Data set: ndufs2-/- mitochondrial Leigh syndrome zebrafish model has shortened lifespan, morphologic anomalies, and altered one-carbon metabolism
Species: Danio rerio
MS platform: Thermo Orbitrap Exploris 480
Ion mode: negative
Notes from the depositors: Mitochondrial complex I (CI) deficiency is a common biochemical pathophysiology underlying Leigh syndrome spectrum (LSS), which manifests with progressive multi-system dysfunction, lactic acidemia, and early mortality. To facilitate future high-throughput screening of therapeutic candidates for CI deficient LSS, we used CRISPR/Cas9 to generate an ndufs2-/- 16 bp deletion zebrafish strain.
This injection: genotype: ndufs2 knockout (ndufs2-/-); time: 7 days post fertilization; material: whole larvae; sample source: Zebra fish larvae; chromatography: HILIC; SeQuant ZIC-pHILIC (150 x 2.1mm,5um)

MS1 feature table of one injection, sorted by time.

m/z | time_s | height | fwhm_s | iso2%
282.945 | 506 | 2.5e5 | 6 | -
669.112 | 506 | 1.9e5 | 6 | -
507.059 | 506 | 1.9e5 | 7 | -
685.086 | 506 | 1.7e5 | 6 | -
541.119 | 506 | 1.7e5 | 7 | -
294.994 | 506 | 1.5e5 | 13 | -
565.130 | 506 | 1.5e5 | 6 | -
173.046 | 508 | 7.1e5 | 18 | -
313.054 | 508 | 3.8e5 | 13 | -
309.022 | 508 | 3.6e5 | 9 | -
344.006 | 508 | 3.5e5 | 10 | -
303.103 | 508 | 3.4e5 | 11 | -
547.085 | 508 | 2.1e5 | 6 | -
282.066 | 508 | 1.9e5 | 10 | -
215.068 | 508 | 1.7e5 | 21 | -
309.077 | 508 | 1.6e5 | 10 | -
121.030 | 509 | 1.6e6 | 17 | -
180.088 | 509 | 1.2e6 | 44 | -
144.067 | 509 | 4.1e5 | 11 | -
364.112 | 509 | 3.1e5 | 7 | -
1047.252 | 509 | 2.4e5 | 6 | -
273.045 | 509 | 1.5e5 | 6 | -
247.094 | 511 | 8.4e5 | 9 | -
170.046 | 511 | 8.1e5 | 7 | -
145.051 | 511 | 7.5e5 | 11 | -
99.045 | 511 | 5.1e5 | 9 | -
338.049 | 511 | 4.5e5 | 7 | -
571.153 | 511 | 2.4e5 | 6 | -
260.024 | 511 | 2.2e5 | 10 | -
187.073 | 511 | 2.2e5 | 11 | -
226.997 | 511 | 2.2e5 | 7 | -
265.020 | 511 | 1.5e5 | 7 | -
131.035 | 512 | 2.2e6 | 4 | -
171.007 | 512 | 1.4e6 | 6 | -
159.030 | 512 | 1.2e6 | 9 | -
217.083 | 512 | 9.7e5 | 9 | -
269.090 | 512 | 6.3e5 | 9 | -
243.063 | 512 | 4.0e5 | 9 | -
205.036 | 512 | 3.6e5 | 16 | -
1047.344 | 512 | 3.3e5 | 7 | -
